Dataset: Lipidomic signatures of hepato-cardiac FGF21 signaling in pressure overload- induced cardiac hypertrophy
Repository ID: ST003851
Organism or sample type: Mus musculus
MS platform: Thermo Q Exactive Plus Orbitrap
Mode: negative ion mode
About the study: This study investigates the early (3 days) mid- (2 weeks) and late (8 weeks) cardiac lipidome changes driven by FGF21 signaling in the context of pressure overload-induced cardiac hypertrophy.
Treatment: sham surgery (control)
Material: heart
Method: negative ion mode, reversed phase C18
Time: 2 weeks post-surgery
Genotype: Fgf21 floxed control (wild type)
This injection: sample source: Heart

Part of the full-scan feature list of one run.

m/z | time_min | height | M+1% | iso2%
432.2971 | 0.77 | 7.0e4 | - | -
243.1964 | 0.78 | 1.3e5 | - | -
202.8621 | 0.78 | 1.2e5 | - | -
213.1489 | 0.78 | 7.7e4 | - | -
313.1650 | 0.78 | 6.5e4 | - | -
203.8565 | 0.79 | 6.8e4 | - | -
194.0813 | 0.80 | 2.1e5 | - | -
225.1855 | 0.80 | 1.1e5 | - | -
311.1639 | 0.81 | 2.2e5 | 21 | -
161.9124 | 0.81 | 1.4e5 | - | -
388.1561 | 0.82 | 2.8e5 | 22 | -
234.8196 | 0.82 | 1.1e5 | - | -
300.7844 | 0.82 | 7.9e4 | - | -
249.1495 | 0.82 | 7.1e4 | - | -
157.8997 | 0.82 | 6.7e4 | - | -
200.8508 | 0.83 | 1.8e5 | - | -
219.8322 | 0.83 | 1.4e5 | - | -
269.2125 | 0.83 | 1.1e5 | - | -
458.3129 | 0.83 | 8.4e4 | - | -
251.2017 | 0.84 | 1.4e5 | 18 | -
440.3023 | 0.84 | 9.1e4 | - | -
555.2732 | 0.84 | 8.2e4 | 36 | -
216.8454 | 0.84 | 7.9e4 | - | -
447.1617 | 0.85 | 9.0e4 | - | -
417.8764 | 0.85 | 8.8e4 | - | -
256.9552 | 0.85 | 7.6e4 | - | -
239.1650 | 0.86 | 1.6e5 | 21 | -
197.8558 | 0.86 | 8.9e4 | - | -
484.3284 | 0.87 | 2.1e5 | 29 | -
295.2281 | 0.87 | 1.5e5 | - | -
498.2632 | 0.87 | 1.3e5 | - | -
562.3157 | 0.89 | 2.4e5 | 31 | -
307.9076 | 0.91 | 2.8e5 | 12 | -
402.8813 | 0.91 | 7.0e4 | - | -
215.8453 | 0.92 | 3.7e5 | - | -
233.1543 | 0.92 | 3.3e5 | 17 | -
512.2998 | 0.92 | 2.4e5 | 26 | -
189.0071 | 0.92 | 1.8e5 | - | -
761.2605 | 0.92 | 1.4e5 | - | -
552.3101 | 0.92 | 1.3e5 | 39 | -
726.3105 | 0.92 | 1.1e5 | 43 | -
247.1702 | 0.92 | 8.5e4 | - | -
359.8461 | 0.94 | 1.1e5 | - | -
212.9972 | 0.94 | 8.6e4 | - | -
416.3024 | 0.94 | 7.9e4 | - | -
367.0039 | 0.94 | 7.2e4 | - | -
245.0040 | 0.94 | 6.9e4 | - | -
205.0086 | 0.95 | 8.9e4 | - | -
273.0170 | 0.95 | 8.8e4 | - | -
760.2619 | 0.95 | 8.5e4 | - | -
321.0181 | 0.95 | 8.3e4 | - | -
672.2099 | 0.95 | 7.2e4 | - | -
479.0339 | 0.95 | 7.2e4 | - | -
640.3263 | 0.97 | 2.6e5 | 35 | -
227.2012 | 0.97 | 1.9e5 | - | -
343.2284 | 0.97 | 1.7e5 | 34 | -
266.9900 | 0.97 | 7.1e4 | - | -
271.2282 | 0.98 | 2.4e5 | - | -
241.1807 | 0.98 | 1.8e5 | - | -
528.3101 | 0.98 | 8.7e4 | - | -
415.0215 | 0.98 | 8.2e4 | - | -
453.0183 | 0.98 | 7.8e4 | - | -
245.0042 | 0.98 | 7.6e4 | - | -
267.0064 | 0.98 | 7.3e4 | - | -
460.3286 | 0.99 | 2.0e5 | 27 | -
673.2075 | 0.99 | 1.4e5 | - | -
323.8852 | 1.00 | 8.2e4 | - | -
177.9020 | 1.00 | 7.7e4 | - | -
230.9880 | 1.00 | 7.3e4 | - | -
1043.6121 | 1.00 | 7.1e4 | 75 | -
175.9583 | 1.00 | 6.9e4 | - | -
614.3471 | 1.01 | 3.9e5 | 33 | -
713.2600 | 1.01 | 2.3e5 | 30 | -
556.3262 | 1.01 | 1.5e5 | 34 | -
319.2236 | 1.01 | 1.5e5 | - | -
267.1967 | 1.01 | 1.3e5 | - | -
650.2831 | 1.01 | 1.2e5 | 43 | -
253.2173 | 1.01 | 9.4e4 | - | -
636.2308 | 1.01 | 8.1e4 | - | -
331.8293 | 1.01 | 7.4e4 | - | -
442.3179 | 1.01 | 7.4e4 | - | -
313.0121 | 1.01 | 7.3e4 | - | -
504.3103 | 1.03 | 3.0e5 | 26 | -
450.2631 | 1.03 | 1.6e5 | - | -
678.3097 | 1.03 | 1.6e5 | 42 | -
332.8273 | 1.03 | 1.5e5 | - | -
712.2622 | 1.03 | 1.5e5 | - | -
303.2333 | 1.03 | 1.2e5 | - | -
176.9970 | 1.03 | 1.0e5 | - | -
234.9996 | 1.03 | 9.4e4 | - | -
423.3318 | 1.03 | 8.6e4 | - | -
504.2994 | 1.04 | 1.2e5 | - | -
419.1537 | 1.04 | 9.4e4 | - | -
492.3337 | 1.04 | 9.4e4 | - | -
1083.6642 | 1.04 | 8.2e4 | 74 | -
486.3441 | 1.05 | 1.8e5 | 24 | -
694.2895 | 1.05 | 7.0e4 | - | -
501.0365 | 1.05 | 6.6e4 | - | -
422.3283 | 1.06 | 3.3e5 | - | -
528.2736 | 1.06 | 3.0e5 | 30 | -
297.2438 | 1.06 | 1.7e5 | - | -
248.9990 | 1.06 | 6.8e4 | - | -
526.2945 | 1.07 | 2.4e5 | 28 | -
468.3334 | 1.07 | 1.7e5 | 32 | -
301.9559 | 1.07 | 8.3e4 | - | -
183.8550 | 1.07 | 6.7e4 | - | -
526.3154 | 1.08 | 2.5e5 | 31 | -
279.2332 | 1.08 | 1.9e5 | 20 | -
488.3047 | 1.08 | 8.5e4 | - | -
514.3203 | 1.09 | 9.8e4 | - | -
250.1448 | 1.10 | 1.8e5 | 17 | -
554.2895 | 1.10 | 7.8e4 | - | -
401.8813 | 1.11 | 1.9e5 | 37 | -
504.2740 | 1.11 | 8.1e4 | - | -
552.3316 | 1.11 | 7.9e4 | - | -
249.1495 | 1.13 | 8.2e4 | - | -
456.8332 | 1.13 | 6.8e4 | - | -
242.9057 | 1.17 | 7.0e4 | - | -
502.2946 | 1.19 | 7.4e4 | - | -
212.9970 | 1.20 | 7.6e4 | - | -
314.8609 | 1.21 | 1.1e5 | - | -
959.6122 | 1.21 | 8.9e4 | - | -
616.3623 | 1.21 | 7.8e4 | - | -
423.0083 | 1.21 | 7.6e4 | - | -
245.0040 | 1.21 | 7.6e4 | - | -
435.0276 | 1.21 | 6.9e4 | - | -
505.0121 | 1.21 | 6.7e4 | - | -
313.8631 | 1.21 | 6.4e4 | - | -
341.8579 | 1.23 | 3.0e5 | - | -
792.1831 | 1.23 | 1.4e5 | - | -
343.8532 | 1.23 | 1.2e5 | - | -
273.0170 | 1.23 | 1.1e5 | - | -
186.9978 | 1.23 | 8.6e4 | - | -
437.0236 | 1.23 | 8.4e4 | - | -
220.9837 | 1.23 | 7.3e4 | - | -
413.0059 | 1.23 | 6.9e4 | - | -
363.0095 | 1.23 | 6.8e4 | - | -
670.2894 | 1.24 | 1.9e5 | 28 | -
269.2125 | 1.24 | 1.1e5 | - | -
481.3027 | 1.24 | 1.1e5 | - | -
262.9951 | 1.24 | 1.0e5 | - | -
301.0119 | 1.24 | 9.8e4 | - | -
257.0052 | 1.24 | 9.5e4 | - | -
383.0154 | 1.24 | 9.1e4 | - | -
164.9957 | 1.24 | 8.5e4 | - | -
319.0026 | 1.24 | 7.8e4 | - | -
185.0021 | 1.24 | 7.5e4 | - | -
269.0055 | 1.24 | 6.7e4 | - | -
444.3336 | 1.25 | 2.5e5 | - | -
791.1853 | 1.25 | 1.5e5 | - | -
351.0090 | 1.25 | 1.3e5 | - | -
355.0201 | 1.25 | 1.2e5 | - | -
222.9994 | 1.25 | 1.2e5 | - | -
387.0269 | 1.25 | 8.7e4 | - | -
264.1607 | 1.25 | 8.6e4 | - | -
171.0063 | 1.25 | 8.1e4 | - | -
529.0310 | 1.25 | 7.4e4 | - | -
279.0064 | 1.25 | 7.3e4 | - | -
519.0269 | 1.25 | 7.1e4 | - | -
236.9953 | 1.25 | 7.0e4 | - | -
409.0312 | 1.25 | 6.9e4 | - | -
419.0330 | 1.25 | 6.8e4 | - | -
286.9962 | 1.25 | 6.6e4 | - | -
335.0141 | 1.25 | 6.5e4 | - | -
255.2330 | 1.26 | 3.6e5 | 18 | -
530.3027 | 1.26 | 2.3e5 | 19 | -
209.0036 | 1.26 | 1.6e5 | - | -
624.3525 | 1.26 | 1.5e5 | - | -
643.2541 | 1.26 | 1.5e5 | - | -
152.9957 | 1.26 | 1.4e5 | - | -
340.8601 | 1.26 | 1.1e5 | - | -
194.9878 | 1.26 | 1.0e5 | - | -
245.0041 | 1.26 | 9.0e4 | - | -
298.9962 | 1.26 | 8.9e4 | - | -
255.0261 | 1.26 | 8.6e4 | - | -
533.0430 | 1.26 | 8.1e4 | - | -
483.0455 | 1.26 | 7.4e4 | - | -
487.0210 | 1.26 | 7.1e4 | - | -
1138.5877 | 1.26 | 7.0e4 | - | -
395.0155 | 1.26 | 7.0e4 | - | -
497.0248 | 1.26 | 6.7e4 | - | -
224.9978 | 1.26 | 6.5e4 | - | -
187.9772 | 1.26 | 6.5e4 | - | -
654.3092 | 1.27 | 3.8e5 | 42 | -
480.3001 | 1.27 | 3.4e5 | - | -
321.2205 | 1.27 | 2.0e5 | - | -
608.3187 | 1.27 | 1.7e5 | 26 | -
460.2840 | 1.27 | 1.6e5 | - | -
323.0138 | 1.27 | 1.1e5 | - | -
373.0112 | 1.27 | 1.0e5 | - | -
367.0041 | 1.27 | 8.7e4 | - | -
308.9981 | 1.27 | 8.5e4 | - | -
447.0278 | 1.27 | 7.8e4 | - | -
443.0161 | 1.27 | 7.3e4 | - | -
540.7428 | 1.27 | 6.9e4 | - | -
447.0644 | 1.27 | 6.9e4 | - | -
411.0097 | 1.27 | 6.7e4 | - | -
397.0112 | 1.27 | 6.7e4 | - | -
435.0078 | 1.27 | 6.4e4 | - | -
557.3213 | 1.28 | 9.4e4 | - | -
